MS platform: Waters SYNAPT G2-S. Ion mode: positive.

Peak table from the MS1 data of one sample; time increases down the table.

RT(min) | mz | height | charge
7.36 | 446.134 | 3.3e2 | -
7.38 | 252.083 | 1.2e3 | -
7.38 | 315.083 | 9.0e2 | -
7.38 | 401.119 | 8.0e2 | -
7.38 | 331.159 | 8.0e2 | -
7.38 | 132.065 | 6.2e2 | -
7.38 | 385.143 | 5.6e2 | -
7.38 | 136.061 | 5.3e2 | -
7.38 | 167.033 | 5.2e2 | -
7.38 | 196.061 | 4.9e2 | -
7.38 | 137.060 | 4.9e2 | -
7.38 | 197.044 | 4.3e2 | -
7.38 | 179.033 | 3.7e2 | -
7.38 | 272.135 | 3.3e2 | -
7.39 | 292.101 | 1.2e3 | -
7.39 | 348.068 | 8.4e2 | -
7.39 | 276.125 | 8.3e2 | 1
7.39 | 408.149 | 4.6e2 | -
7.39 | 536.163 | 3.8e2 | -
7.39 | 163.074 | 3.7e2 | -
7.41 | 332.094 | 8.9e2 | -
7.41 | 555.342 | 8.9e2 | 2
7.41 | 357.212 | 5.1e2 | -
7.41 | 166.122 | 4.0e2 | -
7.41 | 256.081 | 3.5e2 | -
7.41 | 254.101 | 3.3e2 | -
7.43 | 389.119 | 1.1e3 | -
7.43 | 373.146 | 1.1e3 | -
7.43 | 626.311 | 8.3e2 | 1
7.43 | 721.886 | 5.8e2 | -
7.43 | 239.138 | 4.2e2 | -
7.43 | 385.147 | 3.8e2 | -
7.46 | 249.123 | 1.3e3 | -
7.46 | 560.338 | 1.1e3 | -
7.46 | 180.101 | 6.8e2 | -
7.46 | 267.708 | 5.2e2 | -
7.46 | 327.071 | 4.6e2 | -
7.46 | 377.144 | 3.6e2 | -
7.46 | 307.086 | 3.4e2 | -
7.48 | 225.123 | 1.6e3 | 1
7.48 | 684.891 | 1.2e3 | -
7.48 | 179.117 | 8.1e2 | -
7.48 | 164.107 | 3.6e2 | -
7.50 | 154.086 | 7.7e2 | -
7.50 | 764.865 | 7.2e2 | 2
7.50 | 302.158 | 7.2e2 | -
7.50 | 267.645 | 4.9e2 | -
7.50 | 128.107 | 3.9e2 | -
7.51 | 723.186 | 3.4e2 | -
7.53 | 515.538 | 9.3e2 | -
7.53 | 336.106 | 7.8e2 | -
7.53 | 160.076 | 7.2e2 | -
7.53 | 145.049 | 5.7e2 | -
7.53 | 177.101 | 5.4e2 | -
7.53 | 442.096 | 4.9e2 | -
7.53 | 343.121 | 3.9e2 | -
7.56 | 624.378 | 1.3e3 | -
7.56 | 240.169 | 1.1e3 | -
7.56 | 327.153 | 1.1e3 | -
7.56 | 163.059 | 9.7e2 | -
7.56 | 836.231 | 6.4e2 | -
7.56 | 325.111 | 5.9e2 | -
7.56 | 762.214 | 5.7e2 | -
7.56 | 174.075 | 4.4e2 | -
7.56 | 179.154 | 3.4e2 | -
7.58 | 189.122 | 1.3e3 | -
7.58 | 238.106 | 6.4e2 | -
7.58 | 125.070 | 3.5e2 | -
7.59 | 276.118 | 1.2e3 | -
7.59 | 208.027 | 1.1e3 | -
7.59 | 256.116 | 1.0e3 | -
7.59 | 663.235 | 8.3e2 | -
7.59 | 311.159 | 7.7e2 | -
7.59 | 248.111 | 7.5e2 | -
7.59 | 138.973 | 7.3e2 | -
7.59 | 266.122 | 6.7e2 | -
7.59 | 304.149 | 6.0e2 | -
7.59 | 326.133 | 6.0e2 | -
7.59 | 306.153 | 5.2e2 | -
7.59 | 281.049 | 4.0e2 | -
7.59 | 358.186 | 3.9e2 | -
7.59 | 541.259 | 3.9e2 | -
7.61 | 268.116 | 1.2e3 | -
7.61 | 189.086 | 6.7e2 | -
7.61 | 164.091 | 6.1e2 | -
7.61 | 257.081 | 6.1e2 | -
7.61 | 210.112 | 5.7e2 | -
7.61 | 451.121 | 5.4e2 | -
7.61 | 403.098 | 5.1e2 | -
7.61 | 174.088 | 5.0e2 | -
7.61 | 206.043 | 4.8e2 | -
7.61 | 203.101 | 4.1e2 | -
7.61 | 386.164 | 4.1e2 | -
7.61 | 159.076 | 4.0e2 | -
7.61 | 368.153 | 4.0e2 | -
7.61 | 252.082 | 3.9e2 | -
7.61 | 225.086 | 3.9e2 | -
7.61 | 244.117 | 3.8e2 | -
7.61 | 341.169 | 3.2e2 | -
7.61 | 155.070 | 3.2e2 | -
7.63 | 264.118 | 1.3e3 | -
7.63 | 383.201 | 1.1e3 | -
7.63 | 219.047 | 8.5e2 | -
7.63 | 379.148 | 7.6e2 | -
7.63 | 370.149 | 7.2e2 | -
7.63 | 130.050 | 7.1e2 | -
7.63 | 109.076 | 6.6e2 | -
7.63 | 118.086 | 5.7e2 | -
7.63 | 240.231 | 5.5e2 | -
7.63 | 213.123 | 5.5e2 | -
7.63 | 644.177 | 4.9e2 | -
7.63 | 341.106 | 4.9e2 | -
7.63 | 215.139 | 4.6e2 | -
7.63 | 316.083 | 4.4e2 | -
7.63 | 724.334 | 4.0e2 | -
7.63 | 550.629 | 3.8e2 | -
7.63 | 638.297 | 3.8e2 | -
7.64 | 490.249 | 1.3e3 | -
7.64 | 283.128 | 9.0e2 | 1
7.64 | 471.208 | 8.6e2 | -
7.64 | 230.135 | 5.6e2 | -
7.64 | 116.070 | 5.5e2 | -
7.64 | 361.170 | 3.9e2 | -
7.64 | 260.170 | 3.8e2 | -
7.64 | 340.157 | 3.7e2 | -
7.64 | 251.113 | 3.6e2 | -
7.64 | 401.214 | 3.3e2 | -
7.66 | 360.200 | 1.3e3 | -
7.66 | 630.198 | 1.2e3 | 1
7.66 | 281.096 | 1.1e3 | -
7.66 | 267.084 | 7.8e2 | -
7.66 | 238.067 | 6.8e2 | -
7.66 | 385.143 | 6.4e2 | -
7.66 | 114.066 | 5.8e2 | -
7.66 | 297.073 | 5.2e2 | -
7.66 | 585.282 | 4.9e2 | -
7.66 | 314.158 | 3.7e2 | -
7.66 | 253.118 | 3.5e2 | -
7.66 | 194.117 | 3.3e2 | -
7.68 | 299.108 | 1.2e3 | -
7.68 | 402.097 | 4.7e2 | -
7.68 | 359.123 | 4.5e2 | -
7.68 | 259.139 | 4.0e2 | -
7.68 | 557.215 | 3.7e2 | -
7.70 | 168.065 | 1.5e3 | -
7.70 | 327.153 | 9.0e2 | -
7.70 | 385.148 | 4.9e2 | -
7.70 | 312.155 | 3.9e2 | -
7.71 | 313.050 | 8.9e2 | -
7.71 | 375.096 | 7.5e2 | -
7.71 | 302.157 | 5.1e2 | -
7.71 | 245.101 | 3.3e2 | -
7.73 | 218.113 | 1.3e3 | -
7.73 | 227.091 | 1.1e3 | -
7.73 | 262.103 | 5.8e2 | -
7.75 | 362.214 | 9.1e2 | -
7.75 | 244.129 | 6.2e2 | -
7.76 | 269.146 | 5.3e2 | -
7.76 | 573.192 | 3.9e2 | 1
7.76 | 247.073 | 3.6e2 | -
7.76 | 246.111 | 3.6e2 | -
7.78 | 241.129 | 5.1e2 | -
7.78 | 316.051 | 3.7e2 | -
7.78 | 745.263 | 3.4e2 | 1
7.83 | 190.107 | 9.9e2 | -
7.84 | 361.170 | 1.3e3 | -
7.84 | 306.152 | 7.1e2 | -
7.86 | 664.358 | 4.8e2 | 1
7.88 | 162.021 | 1.0e3 | -
7.88 | 237.035 | 5.8e2 | -
7.88 | 305.022 | 5.4e2 | -
7.88 | 175.118 | 5.1e2 | -
7.90 | 304.137 | 1.2e3 | -
7.90 | 202.087 | 3.6e2 | -
7.91 | 276.143 | 1.3e3 | -
7.91 | 306.111 | 6.2e2 | -
7.91 | 590.306 | 5.0e2 | -
7.91 | 612.183 | 4.3e2 | -
7.93 | 170.081 | 9.3e2 | -
7.93 | 271.127 | 7.4e2 | -
7.93 | 184.096 | 6.4e2 | -
7.93 | 152.107 | 4.2e2 | -
7.93 | 254.041 | 4.0e2 | -
7.93 | 224.138 | 4.0e2 | -
7.93 | 258.278 | 3.3e2 | -
7.95 | 496.165 | 1.2e3 | -
7.95 | 517.093 | 6.7e2 | -
7.95 | 688.194 | 4.6e2 | -
7.95 | 287.145 | 4.0e2 | -
7.95 | 163.060 | 4.0e2 | -
7.95 | 242.014 | 3.3e2 | -
7.96 | 302.158 | 1.0e3 | -
7.96 | 230.101 | 9.7e2 | -
7.96 | 354.116 | 5.7e2 | -
7.96 | 182.081 | 5.5e2 | -
7.98 | 288.142 | 9.0e2 | -
8.00 | 344.132 | 1.4e3 | -
8.00 | 144.065 | 1.4e3 | -
8.00 | 151.075 | 1.1e3 | -
8.00 | 168.102 | 9.9e2 | -
8.00 | 240.084 | 7.8e2 | -
8.00 | 486.191 | 6.9e2 | -
8.02 | 290.085 | 1.5e3 | -
8.02 | 343.161 | 1.3e3 | 1
8.02 | 348.088 | 8.2e2 | -
8.02 | 611.181 | 7.5e2 | -
8.02 | 291.154 | 6.8e2 | -
8.02 | 364.061 | 5.2e2 | -
8.02 | 212.102 | 4.3e2 | -
8.03 | 568.268 | 7.0e2 | -
8.03 | 612.178 | 6.6e2 | -
8.03 | 230.247 | 4.5e2 | -
8.03 | 308.096 | 3.5e2 | -
8.05 | 381.114 | 5.5e2 | -
8.05 | 197.139 | 5.3e2 | -
8.07 | 343.158 | 1.1e3 | 1
8.07 | 231.068 | 7.0e2 | -
8.07 | 365.141 | 6.7e2 | -
8.07 | 155.081 | 6.2e2 | -
8.07 | 194.153 | 3.9e2 | -
8.10 | 189.086 | 1.5e3 | -
8.10 | 511.248 | 6.6e2 | -
8.10 | 359.123 | 5.9e2 | -
8.10 | 290.133 | 5.4e2 | -
8.10 | 312.153 | 3.6e2 | -
8.11 | 132.065 | 7.2e2 | -
8.11 | 226.179 | 6.9e2 | -
8.11 | 336.105 | 5.1e2 | -
8.11 | 638.302 | 4.9e2 | -
8.11 | 810.371 | 4.7e2 | -
8.11 | 543.129 | 4.6e2 | -
8.11 | 155.071 | 4.0e2 | -
8.11 | 401.216 | 4.0e2 | -
8.11 | 724.333 | 3.6e2 | -
8.13 | 228.026 | 9.8e2 | -
8.13 | 255.083 | 8.0e2 | -
8.13 | 352.077 | 5.4e2 | -
8.13 | 527.154 | 3.7e2 | -
8.15 | 213.075 | 1.5e3 | -
8.15 | 210.037 | 6.9e2 | -
8.15 | 256.081 | 5.7e2 | -
8.15 | 440.211 | 4.0e2 | -
8.15 | 439.167 | 3.3e2 | -
8.16 | 274.057 | 1.5e3 | -
8.16 | 610.181 | 1.2e3 | -
8.16 | 142.049 | 9.3e2 | -
8.16 | 288.084 | 3.8e2 | -
8.16 | 308.121 | 3.5e2 | -
8.18 | 246.079 | 5.7e2 | -
8.18 | 365.172 | 4.0e2 | -
8.18 | 612.185 | 3.9e2 | -
8.18 | 382.088 | 3.8e2 | -
8.18 | 302.133 | 3.4e2 | -
8.20 | 241.048 | 1.7e3 | -
8.20 | 360.127 | 1.3e3 | -
8.20 | 148.060 | 6.7e2 | -
8.20 | 317.170 | 6.6e2 | -
8.20 | 347.155 | 5.2e2 | -
8.20 | 241.117 | 4.9e2 | -
8.20 | 542.253 | 4.7e2 | -
8.20 | 533.291 | 4.5e2 | -
8.20 | 195.042 | 4.3e2 | -
8.20 | 102.055 | 3.4e2 | -
8.22 | 319.160 | 7.0e2 | -
8.22 | 675.325 | 4.3e2 | -
8.23 | 246.143 | 7.2e2 | -
8.23 | 659.226 | 4.7e2 | 1
8.25 | 284.042 | 1.6e3 | -
8.25 | 385.143 | 6.4e2 | -
8.25 | 213.086 | 5.1e2 | -
8.25 | 299.150 | 4.4e2 | -
8.25 | 452.204 | 4.0e2 | -
8.25 | 257.114 | 4.0e2 | -
8.25 | 147.076 | 3.6e2 | -
8.27 | 351.174 | 8.7e2 | 1
8.27 | 271.057 | 7.7e2 | -
8.27 | 333.165 | 6.2e2 | -
8.27 | 180.101 | 4.2e2 | -
8.27 | 471.180 | 4.1e2 | -
8.27 | 212.091 | 3.8e2 | -
8.27 | 643.253 | 3.6e2 | -
8.28 | 199.059 | 1.6e3 | -
8.28 | 110.071 | 1.3e3 | -
8.28 | 156.076 | 9.3e2 | -
8.28 | 129.066 | 8.8e2 | -
8.28 | 111.055 | 7.3e2 | -
8.28 | 192.101 | 5.9e2 | -
8.28 | 573.191 | 5.1e2 | 1
8.28 | 387.222 | 4.9e2 | -
8.28 | 197.080 | 4.5e2 | -
8.28 | 310.174 | 3.6e2 | -
8.30 | 179.069 | 6.6e2 | -
8.30 | 487.155 | 6.6e2 | -
8.32 | 633.277 | 9.4e2 | -
8.32 | 687.198 | 8.5e2 | -
8.32 | 455.113 | 7.6e2 | -
8.32 | 439.140 | 7.0e2 | -
8.32 | 227.101 | 3.8e2 | -
8.34 | 231.097 | 5.7e2 | -
8.34 | 212.237 | 4.5e2 | -
8.34 | 166.086 | 4.2e2 | -
8.36 | 374.144 | 4.5e2 | -
8.36 | 297.094 | 4.5e2 | -
8.36 | 550.630 | 3.5e2 | -
8.38 | 385.146 | 7.1e2 | -
8.38 | 281.121 | 6.7e2 | -
8.38 | 306.306 | 4.2e2 | -
8.38 | 326.377 | 3.7e2 | -
8.38 | 255.105 | 3.3e2 | -
8.40 | 761.216 | 1.4e3 | 1
8.40 | 223.118 | 1.2e3 | -
8.40 | 196.060 | 5.6e2 | -
8.40 | 836.237 | 5.1e2 | -
8.40 | 543.129 | 4.5e2 | -
8.40 | 402.096 | 3.8e2 | -
8.40 | 267.107 | 3.5e2 | -
8.42 | 487.506 | 6.7e2 | -
8.43 | 252.072 | 1.2e3 | 1
8.43 | 343.062 | 6.3e2 | -
8.43 | 240.087 | 5.4e2 | -
8.43 | 300.113 | 3.5e2 | -
8.45 | 375.096 | 1.0e3 | -
8.45 | 430.165 | 4.1e2 | -
8.47 | 213.122 | 1.5e3 | -
8.47 | 114.055 | 1.4e3 | -
8.47 | 401.119 | 1.0e3 | -
8.47 | 132.065 | 7.6e2 | -
8.47 | 281.108 | 5.2e2 | -
8.47 | 296.158 | 4.4e2 | -
8.48 | 160.060 | 1.4e3 | -
8.48 | 491.078 | 1.1e3 | -
8.48 | 342.118 | 1.0e3 | 1
8.48 | 475.105 | 9.5e2 | -
8.48 | 303.154 | 5.3e2 | -
8.48 | 194.118 | 3.3e2 | -
8.50 | 813.371 | 3.9e2 | -
8.52 | 435.198 | 7.4e2 | -
8.52 | 114.066 | 6.1e2 | -
8.52 | 635.298 | 3.9e2 | -
8.52 | 330.116 | 3.3e2 | -
8.54 | 144.065 | 1.5e3 | -
8.54 | 313.138 | 1.1e3 | -
8.54 | 625.364 | 9.9e2 | 1
8.54 | 116.070 | 7.7e2 | -
8.54 | 502.270 | 6.9e2 | -
8.54 | 313.185 | 6.6e2 | 2
8.55 | 183.064 | 1.6e3 | -
8.55 | 315.082 | 1.3e3 | -
8.55 | 165.054 | 1.1e3 | -
8.55 | 376.121 | 1.1e3 | -
8.55 | 162.075 | 7.1e2 | -
8.55 | 137.060 | 5.1e2 | -
8.55 | 415.035 | 3.2e2 | -
8.57 | 447.136 | 7.2e2 | -
8.57 | 145.049 | 6.2e2 | -
8.57 | 381.081 | 4.6e2 | -
8.57 | 473.177 | 4.2e2 | -
8.57 | 688.201 | 3.3e2 | -
8.57 | 222.079 | 3.2e2 | -
8.59 | 246.079 | 5.9e2 | -
8.59 | 659.229 | 4.3e2 | -
8.60 | 329.046 | 1.1e3 | -
8.60 | 245.149 | 3.6e2 | -
8.63 | 187.144 | 5.6e2 | -
8.63 | 263.160 | 3.5e2 | -
8.65 | 246.181 | 4.8e2 | -
8.65 | 285.333 | 3.7e2 | -
8.65 | 302.134 | 3.5e2 | -
8.67 | 205.082 | 9.4e2 | -
8.67 | 336.162 | 5.0e2 | -
8.67 | 356.134 | 3.9e2 | -
8.68 | 350.179 | 1.7e3 | -
8.68 | 245.113 | 1.7e3 | -
8.68 | 178.950 | 1.1e3 | -
8.68 | 746.063 | 8.6e2 | -
8.68 | 159.076 | 7.7e2 | -
8.68 | 487.154 | 5.7e2 | -
8.68 | 745.395 | 5.6e2 | -
8.68 | 423.197 | 4.8e2 | -
8.68 | 446.130 | 3.8e2 | -
8.70 | 283.127 | 9.9e2 | 1
8.70 | 279.156 | 3.4e2 | -
8.72 | 835.234 | 1.1e3 | -
8.72 | 320.033 | 8.6e2 | -
8.72 | 130.050 | 5.8e2 | -
8.72 | 336.007 | 5.7e2 | -
8.72 | 474.171 | 4.8e2 | -
8.72 | 177.033 | 4.0e2 | -
8.72 | 338.143 | 3.5e2 | -
8.72 | 235.019 | 3.3e2 | -
8.74 | 342.116 | 1.2e3 | -
8.74 | 522.231 | 7.8e2 | -
8.74 | 446.133 | 5.3e2 | -
8.74 | 423.191 | 5.2e2 | -
8.74 | 279.152 | 4.3e2 | -
8.74 | 439.171 | 4.1e2 | -
8.77 | 170.081 | 5.0e2 | -
8.79 | 261.154 | 8.4e2 | -
8.79 | 118.086 | 5.3e2 | -
8.79 | 219.097 | 5.2e2 | -
